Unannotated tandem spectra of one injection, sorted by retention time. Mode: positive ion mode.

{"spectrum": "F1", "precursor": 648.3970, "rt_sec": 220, "m_z": [87.047, 89.062, 99.047, 111.047, 125.063, 133.090, 155.075, 173.086, 177.118, 261.141, 305.169, 631.371, 632.374, 648.397], "height": [0.164, 0.488, 0.195, 0.196, 0.113, 1.000, 0.427, 0.128, 0.384, 0.149, 0.176, 0.589, 0.201, 0.186]}

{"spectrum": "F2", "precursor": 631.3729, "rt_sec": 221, "m_z": [87.047, 89.062, 99.047, 111.048, 125.064, 129.059, 131.075, 133.090, 155.076, 173.087, 177.118, 199.104, 287.159, 631.372], "height": [0.236, 0.626, 0.233, 0.245, 0.140, 0.103, 0.100, 1.000, 0.431, 0.134, 0.309, 0.099, 0.085, 0.120]}

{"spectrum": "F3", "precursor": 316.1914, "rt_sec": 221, "m_z": [69.036, 73.031, 83.052, 87.047, 89.063, 99.047, 100.054, 111.048, 122.069, 125.064, 129.059, 133.090, 137.064, 155.075], "height": [0.341, 0.129, 0.382, 0.725, 0.804, 1.000, 0.218, 0.628, 0.252, 0.201, 0.201, 0.356, 0.151, 0.365]}

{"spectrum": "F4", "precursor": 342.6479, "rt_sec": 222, "m_z": [147.043, 179.005, 192.015, 204.015, 205.022, 207.023, 219.039, 222.026, 248.043, 249.050, 263.067, 292.072, 293.078, 337.105], "height": [0.333, 0.598, 0.333, 0.238, 0.865, 0.282, 0.232, 0.708, 0.627, 1.000, 0.350, 0.359, 0.636, 0.454]}

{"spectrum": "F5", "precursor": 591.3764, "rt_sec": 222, "m_z": [87.047, 89.062, 131.075, 133.090, 134.094, 175.103, 177.118, 221.146], "height": [0.074, 0.693, 0.050, 1.000, 0.084, 0.042, 0.348, 0.050]}

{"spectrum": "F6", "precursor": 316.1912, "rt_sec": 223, "m_z": [89.063, 99.047, 111.048, 161.071, 163.034, 181.045, 183.085, 189.051, 196.093, 207.061, 233.078, 251.089, 277.105, 293.154], "height": [0.389, 0.317, 0.286, 0.551, 0.517, 0.332, 0.277, 0.303, 0.332, 0.758, 0.626, 1.000, 0.713, 0.507]}

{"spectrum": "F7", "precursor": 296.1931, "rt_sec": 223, "m_z": [58.044, 73.031, 80.058, 87.047, 89.063, 102.072, 124.085, 133.090, 177.119], "height": [0.092, 0.558, 0.127, 0.090, 1.000, 0.175, 0.071, 0.535, 0.129]}

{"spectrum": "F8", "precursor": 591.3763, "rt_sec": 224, "m_z": [87.047, 89.062, 131.075, 133.090, 134.094, 175.103, 177.118, 221.146], "height": [0.083, 0.772, 0.049, 1.000, 0.079, 0.042, 0.311, 0.044]}

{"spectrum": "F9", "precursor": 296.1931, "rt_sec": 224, "m_z": [58.044, 73.031, 80.057, 87.047, 89.063, 102.071, 111.076, 124.085, 133.090, 134.092, 177.118], "height": [0.087, 0.548, 0.140, 0.139, 1.000, 0.166, 0.047, 0.062, 0.358, 0.054, 0.073]}

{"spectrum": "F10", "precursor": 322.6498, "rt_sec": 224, "m_z": [138.036, 139.038, 147.042, 148.043, 160.052, 179.004, 182.066, 192.015, 205.022, 222.026, 248.046, 249.050, 263.067, 293.078], "height": [0.350, 0.375, 1.000, 0.425, 0.551, 0.378, 0.341, 0.332, 0.847, 0.488, 0.432, 0.753, 0.317, 0.589]}

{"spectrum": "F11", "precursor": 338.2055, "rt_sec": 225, "m_z": [69.036, 73.031, 83.052, 87.047, 89.063, 99.047, 100.055, 111.048, 122.069, 125.064, 129.059, 133.090, 144.083, 155.076], "height": [0.310, 0.114, 0.318, 0.707, 1.000, 0.828, 0.147, 0.619, 0.276, 0.184, 0.230, 0.475, 0.119, 0.372]}

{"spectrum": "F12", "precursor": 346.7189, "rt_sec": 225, "m_z": [69.036, 83.052, 87.047, 89.063, 99.047, 100.055, 111.048, 122.069, 125.064, 129.059, 133.091, 144.083, 155.076, 177.118], "height": [0.205, 0.238, 0.647, 1.000, 0.649, 0.145, 0.577, 0.275, 0.183, 0.221, 0.616, 0.131, 0.338, 0.161]}

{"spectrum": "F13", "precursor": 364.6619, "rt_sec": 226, "m_z": [147.043, 179.006, 192.015, 205.022, 207.024, 219.039, 222.026, 248.043, 249.050, 251.052, 263.067, 292.070, 293.078, 337.105], "height": [0.391, 0.419, 0.394, 0.719, 0.304, 0.266, 0.796, 0.794, 1.000, 0.254, 0.417, 0.425, 0.720, 0.477]}

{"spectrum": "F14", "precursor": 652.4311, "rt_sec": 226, "m_z": [87.047, 89.063, 131.075, 133.090, 134.094, 175.103, 177.118, 178.122, 221.146, 265.174, 635.404, 636.408, 652.431], "height": [0.061, 0.513, 0.059, 1.000, 0.079, 0.060, 0.444, 0.044, 0.098, 0.046, 0.239, 0.084, 0.135]}

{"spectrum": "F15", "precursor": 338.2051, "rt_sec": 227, "m_z": [69.035, 83.052, 87.047, 89.063, 99.048, 111.048, 129.058, 133.090, 155.076, 207.062, 233.077, 251.089, 277.105, 315.167], "height": [0.265, 0.299, 0.824, 1.000, 0.774, 0.566, 0.239, 0.432, 0.349, 0.359, 0.333, 0.472, 0.410, 0.276]}

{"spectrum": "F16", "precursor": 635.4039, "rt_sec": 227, "m_z": [87.047, 89.063, 131.075, 133.091, 134.094, 175.103, 177.119, 221.146], "height": [0.075, 0.639, 0.056, 1.000, 0.081, 0.052, 0.364, 0.058]}

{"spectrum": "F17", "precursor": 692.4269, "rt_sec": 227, "m_z": [87.047, 89.063, 99.047, 111.048, 133.090, 155.076, 173.087, 177.118, 601.266, 646.302, 675.401, 676.404, 689.322, 692.427], "height": [0.167, 0.496, 0.142, 0.165, 1.000, 0.345, 0.112, 0.421, 0.112, 0.135, 0.497, 0.193, 0.259, 0.181]}

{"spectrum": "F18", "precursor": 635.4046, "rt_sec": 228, "m_z": [87.047, 89.063, 131.075, 133.091, 134.094, 175.103, 177.119, 221.146], "height": [0.085, 0.678, 0.056, 1.000, 0.085, 0.050, 0.359, 0.059]}

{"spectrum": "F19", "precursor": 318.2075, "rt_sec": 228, "m_z": [58.045, 73.031, 80.057, 87.047, 89.063, 90.067, 102.071, 124.084, 133.091, 134.095, 177.119], "height": [0.074, 0.483, 0.097, 0.108, 1.000, 0.043, 0.162, 0.068, 0.486, 0.048, 0.111]}

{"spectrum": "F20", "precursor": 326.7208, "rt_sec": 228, "m_z": [73.030, 80.058, 87.047, 89.063, 102.071, 124.085, 133.091, 177.120], "height": [0.233, 0.063, 0.132, 1.000, 0.077, 0.099, 0.456, 0.152]}

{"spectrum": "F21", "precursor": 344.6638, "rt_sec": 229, "m_z": [138.037, 147.043, 148.044, 160.053, 161.053, 179.005, 192.015, 205.022, 222.027, 248.045, 249.050, 263.066, 293.076, 337.105], "height": [0.415, 1.000, 0.522, 0.521, 0.308, 0.329, 0.304, 0.546, 0.945, 0.563, 0.791, 0.405, 0.554, 0.355]}

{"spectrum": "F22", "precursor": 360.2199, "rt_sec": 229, "m_z": [69.036, 83.052, 87.047, 89.063, 99.047, 100.054, 111.048, 122.070, 125.064, 129.060, 133.091, 137.065, 144.084, 155.076], "height": [0.237, 0.268, 0.621, 1.000, 0.732, 0.166, 0.527, 0.266, 0.168, 0.234, 0.542, 0.121, 0.149, 0.362]}

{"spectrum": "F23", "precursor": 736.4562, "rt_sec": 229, "m_z": [87.047, 89.063, 99.047, 111.048, 131.075, 133.091, 155.076, 173.087, 177.119, 199.104, 379.194, 719.429, 720.433, 736.456], "height": [0.155, 0.477, 0.145, 0.145, 0.105, 1.000, 0.345, 0.110, 0.421, 0.101, 0.101, 0.512, 0.210, 0.273]}

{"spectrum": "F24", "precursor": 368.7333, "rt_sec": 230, "m_z": [69.036, 83.052, 87.047, 89.063, 99.048, 100.055, 111.048, 122.070, 125.064, 129.059, 133.091, 144.083, 155.076, 177.119], "height": [0.195, 0.213, 0.583, 1.000, 0.589, 0.122, 0.420, 0.249, 0.171, 0.173, 0.650, 0.179, 0.351, 0.157]}

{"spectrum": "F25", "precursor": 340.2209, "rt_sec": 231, "m_z": [58.045, 73.031, 80.057, 87.047, 89.063, 90.066, 102.071, 124.085, 133.091, 177.119], "height": [0.075, 0.415, 0.154, 0.109, 1.000, 0.048, 0.196, 0.117, 0.609, 0.141]}

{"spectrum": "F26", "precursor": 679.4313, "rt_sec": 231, "m_z": [87.047, 89.063, 131.075, 133.091, 134.094, 175.103, 177.118, 178.122, 221.146], "height": [0.086, 0.605, 0.067, 1.000, 0.078, 0.062, 0.378, 0.044, 0.065]}

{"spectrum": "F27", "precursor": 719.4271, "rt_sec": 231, "m_z": [87.047, 89.062, 99.047, 111.048, 125.064, 131.075, 133.090, 155.076, 173.087, 177.118, 359.195, 379.193, 717.388, 719.422], "height": [0.200, 0.585, 0.153, 0.193, 0.109, 0.107, 1.000, 0.363, 0.109, 0.396, 0.313, 0.113, 0.483, 0.125]}

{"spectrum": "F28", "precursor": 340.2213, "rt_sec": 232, "m_z": [58.045, 73.031, 80.057, 87.047, 89.063, 90.066, 102.071, 111.076, 124.085, 133.091, 177.118], "height": [0.060, 0.436, 0.136, 0.106, 1.000, 0.053, 0.190, 0.041, 0.109, 0.528, 0.143]}

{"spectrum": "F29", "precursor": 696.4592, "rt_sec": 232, "m_z": [87.047, 89.063, 131.075, 133.091, 134.094, 175.103, 177.119, 178.122, 221.146, 265.174, 679.432, 680.436, 696.459], "height": [0.064, 0.511, 0.063, 1.000, 0.081, 0.065, 0.440, 0.048, 0.098, 0.045, 0.225, 0.087, 0.168]}

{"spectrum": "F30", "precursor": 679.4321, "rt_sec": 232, "m_z": [87.047, 89.063, 131.075, 133.091, 134.094, 175.103, 177.119, 178.122, 221.146], "height": [0.092, 0.659, 0.060, 1.000, 0.078, 0.060, 0.384, 0.042, 0.065]}

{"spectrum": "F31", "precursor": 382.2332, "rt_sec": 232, "m_z": [69.036, 83.052, 87.047, 89.063, 99.047, 100.054, 111.048, 122.070, 125.064, 129.059, 133.091, 144.084, 155.076, 177.118], "height": [0.193, 0.214, 0.600, 1.000, 0.633, 0.153, 0.463, 0.295, 0.159, 0.195, 0.650, 0.172, 0.379, 0.138]}

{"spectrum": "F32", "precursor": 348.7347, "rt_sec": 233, "m_z": [58.046, 73.031, 80.057, 87.047, 89.063, 90.067, 102.071, 124.085, 133.090, 177.119], "height": [0.055, 0.274, 0.125, 0.178, 1.000, 0.073, 0.238, 0.066, 0.571, 0.144]}

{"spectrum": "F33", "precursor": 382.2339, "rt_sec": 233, "m_z": [69.036, 83.052, 87.047, 89.063, 99.048, 100.055, 111.048, 122.070, 125.064, 129.059, 133.091, 144.084, 155.076, 177.119], "height": [0.215, 0.228, 0.595, 1.000, 0.625, 0.137, 0.447, 0.277, 0.156, 0.208, 0.608, 0.143, 0.324, 0.122]}

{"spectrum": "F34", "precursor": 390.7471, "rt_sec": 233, "m_z": [69.036, 83.052, 87.047, 89.063, 99.048, 100.055, 111.048, 122.070, 125.064, 129.059, 133.091, 144.084, 155.076, 177.119], "height": [0.177, 0.191, 0.536, 1.000, 0.535, 0.145, 0.411, 0.264, 0.134, 0.179, 0.716, 0.164, 0.342, 0.188]}

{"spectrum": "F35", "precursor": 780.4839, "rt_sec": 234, "m_z": [87.047, 89.063, 99.047, 111.048, 131.075, 133.091, 155.076, 173.087, 177.119, 221.147, 401.208, 763.457, 764.460, 780.484], "height": [0.145, 0.454, 0.125, 0.129, 0.102, 1.000, 0.306, 0.102, 0.440, 0.099, 0.105, 0.483, 0.207, 0.355]}

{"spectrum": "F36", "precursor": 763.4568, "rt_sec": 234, "m_z": [87.047, 89.063, 99.047, 111.048, 125.064, 131.075, 133.091, 155.076, 173.088, 175.103, 177.119, 199.104, 381.210, 763.456], "height": [0.176, 0.542, 0.145, 0.152, 0.086, 0.105, 1.000, 0.324, 0.104, 0.090, 0.396, 0.087, 0.093, 0.144]}

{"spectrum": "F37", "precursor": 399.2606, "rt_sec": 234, "m_z": [87.047, 89.063, 99.048, 111.048, 122.070, 129.059, 133.091, 144.085, 155.076, 177.119, 207.061, 251.089, 277.106, 379.192], "height": [0.504, 1.000, 0.459, 0.371, 0.272, 0.216, 0.826, 0.205, 0.339, 0.239, 0.203, 0.261, 0.218, 0.336]}

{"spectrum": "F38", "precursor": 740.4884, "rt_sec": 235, "m_z": [87.047, 89.063, 131.075, 133.091, 134.094, 175.103, 177.119, 178.123, 221.147, 265.175, 309.203, 723.462, 724.465, 740.489], "height": [0.068, 0.478, 0.071, 1.000, 0.079, 0.072, 0.465, 0.047, 0.105, 0.052, 0.040, 0.243, 0.099, 0.248]}

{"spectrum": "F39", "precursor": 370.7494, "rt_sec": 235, "m_z": [73.031, 80.057, 87.047, 89.063, 90.066, 102.071, 124.085, 133.091, 134.095, 177.119], "height": [0.221, 0.129, 0.102, 1.000, 0.052, 0.189, 0.140, 0.703, 0.043, 0.204]}

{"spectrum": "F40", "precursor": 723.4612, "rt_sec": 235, "m_z": [87.047, 89.063, 131.075, 133.091, 134.095, 175.103, 177.119, 178.123, 221.147, 723.462], "height": [0.089, 0.596, 0.070, 1.000, 0.082, 0.070, 0.396, 0.041, 0.078, 0.042]}

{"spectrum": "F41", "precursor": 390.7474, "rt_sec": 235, "m_z": [89.063, 133.091, 138.038, 139.039, 147.044, 148.044, 160.052, 205.023, 222.027, 248.044, 249.051, 263.068, 292.072, 293.078], "height": [0.668, 0.408, 0.363, 0.366, 1.000, 0.451, 0.383, 0.392, 0.563, 0.653, 0.670, 0.371, 0.404, 0.374]}

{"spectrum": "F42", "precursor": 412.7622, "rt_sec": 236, "m_z": [69.036, 83.052, 87.047, 89.063, 99.048, 100.055, 111.048, 122.070, 125.064, 129.060, 133.091, 144.084, 155.077, 177.119], "height": [0.148, 0.150, 0.465, 1.000, 0.486, 0.133, 0.365, 0.267, 0.121, 0.167, 0.868, 0.188, 0.368, 0.245]}

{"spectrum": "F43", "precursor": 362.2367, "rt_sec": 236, "m_z": [58.044, 73.031, 80.058, 87.047, 89.063, 90.067, 102.072, 124.086, 133.091, 134.094, 177.119], "height": [0.052, 0.356, 0.158, 0.125, 1.000, 0.047, 0.155, 0.107, 0.529, 0.043, 0.152]}

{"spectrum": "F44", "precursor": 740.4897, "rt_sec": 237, "m_z": [87.047, 89.063, 131.075, 133.091, 134.095, 175.104, 177.119, 178.122, 221.147, 265.175, 309.203, 723.463, 724.466, 740.490], "height": [0.068, 0.513, 0.077, 1.000, 0.076, 0.073, 0.463, 0.049, 0.110, 0.053, 0.042, 0.233, 0.094, 0.242]}

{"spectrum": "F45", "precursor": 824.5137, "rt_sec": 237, "m_z": [87.047, 89.063, 99.048, 111.048, 131.075, 133.091, 155.077, 173.088, 175.104, 177.119, 221.147, 807.487, 808.490, 824.514], "height": [0.144, 0.451, 0.117, 0.117, 0.106, 1.000, 0.291, 0.097, 0.092, 0.456, 0.103, 0.445, 0.208, 0.427]}

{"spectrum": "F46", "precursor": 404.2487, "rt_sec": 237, "m_z": [69.036, 83.052, 87.047, 89.063, 99.048, 100.055, 111.048, 122.070, 125.065, 129.060, 133.091, 144.084, 155.077, 177.119], "height": [0.175, 0.163, 0.477, 1.000, 0.479, 0.141, 0.362, 0.213, 0.113, 0.143, 0.682, 0.122, 0.265, 0.181]}

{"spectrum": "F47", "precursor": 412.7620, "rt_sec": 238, "m_z": [69.036, 87.047, 89.063, 99.048, 111.048, 122.070, 129.060, 133.091, 147.044, 155.076, 177.119, 222.027, 248.044, 249.052], "height": [0.161, 0.451, 1.000, 0.411, 0.342, 0.209, 0.158, 0.796, 0.255, 0.315, 0.222, 0.182, 0.187, 0.196]}

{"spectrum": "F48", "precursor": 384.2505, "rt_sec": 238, "m_z": [58.045, 73.031, 80.058, 87.047, 89.063, 90.067, 102.072, 124.086, 133.091, 134.094, 177.119], "height": [0.050, 0.329, 0.148, 0.136, 1.000, 0.049, 0.239, 0.160, 0.673, 0.043, 0.182]}

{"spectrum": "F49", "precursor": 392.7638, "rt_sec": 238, "m_z": [73.031, 80.057, 87.047, 89.063, 90.066, 102.072, 124.086, 133.091, 134.095, 146.099, 155.106, 177.119], "height": [0.198, 0.138, 0.134, 1.000, 0.045, 0.218, 0.168, 0.886, 0.057, 0.051, 0.053, 0.284]}

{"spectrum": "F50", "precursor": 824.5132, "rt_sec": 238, "m_z": [87.047, 89.063, 99.048, 111.048, 131.075, 133.091, 155.076, 175.103, 177.119, 221.147, 807.486, 808.489, 821.407, 824.513], "height": [0.156, 0.468, 0.100, 0.124, 0.109, 1.000, 0.290, 0.097, 0.476, 0.107, 0.398, 0.194, 0.136, 0.409]}

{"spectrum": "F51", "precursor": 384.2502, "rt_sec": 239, "m_z": [58.045, 73.031, 80.057, 87.047, 89.063, 102.071, 124.086, 133.091, 134.095, 177.119], "height": [0.062, 0.353, 0.163, 0.144, 1.000, 0.229, 0.131, 0.639, 0.043, 0.163]}

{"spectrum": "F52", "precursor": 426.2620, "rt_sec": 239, "m_z": [69.036, 83.052, 87.047, 89.063, 99.048, 100.055, 111.048, 122.070, 125.064, 129.059, 133.091, 144.084, 155.076, 177.120], "height": [0.136, 0.142, 0.487, 1.000, 0.504, 0.161, 0.397, 0.295, 0.127, 0.177, 0.789, 0.191, 0.336, 0.178]}

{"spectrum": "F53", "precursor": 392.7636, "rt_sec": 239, "m_z": [73.031, 80.057, 87.047, 89.063, 102.071, 111.077, 124.085, 133.091, 177.119], "height": [0.211, 0.172, 0.121, 1.000, 0.232, 0.044, 0.136, 0.805, 0.223]}

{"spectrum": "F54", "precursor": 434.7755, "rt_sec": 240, "m_z": [69.036, 83.052, 87.047, 89.063, 99.048, 100.055, 111.048, 122.070, 129.059, 131.075, 133.091, 144.084, 155.076, 177.119], "height": [0.130, 0.138, 0.464, 1.000, 0.410, 0.125, 0.350, 0.272, 0.164, 0.115, 0.965, 0.211, 0.352, 0.307]}

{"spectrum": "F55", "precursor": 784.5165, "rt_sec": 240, "m_z": [87.047, 89.063, 131.075, 133.091, 134.095, 175.103, 177.119, 178.123, 221.147, 265.175, 309.203, 767.489, 768.492, 784.517], "height": [0.076, 0.492, 0.076, 1.000, 0.077, 0.084, 0.462, 0.052, 0.108, 0.055, 0.043, 0.223, 0.097, 0.281]}

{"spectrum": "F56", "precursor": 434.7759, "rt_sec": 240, "m_z": [69.036, 83.052, 87.047, 89.063, 99.048, 100.055, 111.048, 122.070, 129.059, 131.075, 133.091, 144.084, 155.077, 177.119], "height": [0.148, 0.122, 0.465, 1.000, 0.426, 0.116, 0.340, 0.242, 0.149, 0.116, 0.881, 0.189, 0.294, 0.266]}

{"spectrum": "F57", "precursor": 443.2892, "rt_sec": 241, "m_z": [83.052, 87.047, 89.063, 99.048, 100.055, 111.048, 122.070, 129.060, 131.075, 133.091, 144.084, 155.077, 166.098, 177.119], "height": [0.115, 0.388, 0.854, 0.315, 0.111, 0.310, 0.244, 0.161, 0.113, 1.000, 0.198, 0.288, 0.108, 0.299]}

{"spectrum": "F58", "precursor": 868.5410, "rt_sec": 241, "m_z": [87.047, 89.063, 99.048, 111.048, 131.075, 133.091, 155.077, 175.104, 177.119, 199.104, 221.147, 851.514, 852.519, 868.541], "height": [0.133, 0.446, 0.106, 0.110, 0.108, 1.000, 0.259, 0.098, 0.487, 0.091, 0.113, 0.385, 0.190, 0.488]}

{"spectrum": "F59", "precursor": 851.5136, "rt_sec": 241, "m_z": [87.047, 89.063, 99.048, 111.048, 131.075, 133.091, 155.077, 173.088, 175.103, 177.119, 221.147, 425.239, 849.476, 851.511], "height": [0.154, 0.477, 0.109, 0.123, 0.106, 1.000, 0.275, 0.092, 0.085, 0.430, 0.086, 0.109, 0.189, 0.135]}

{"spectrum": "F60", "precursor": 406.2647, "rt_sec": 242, "m_z": [58.045, 73.031, 80.057, 87.047, 89.063, 90.067, 102.072, 111.077, 124.086, 133.091, 134.095, 177.120], "height": [0.050, 0.336, 0.164, 0.140, 1.000, 0.051, 0.242, 0.041, 0.172, 0.719, 0.053, 0.184]}

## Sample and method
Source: Leptospira
Instrument: maXis
Medium: EMJH
Extract: 10 mL culture volume extracted
Method: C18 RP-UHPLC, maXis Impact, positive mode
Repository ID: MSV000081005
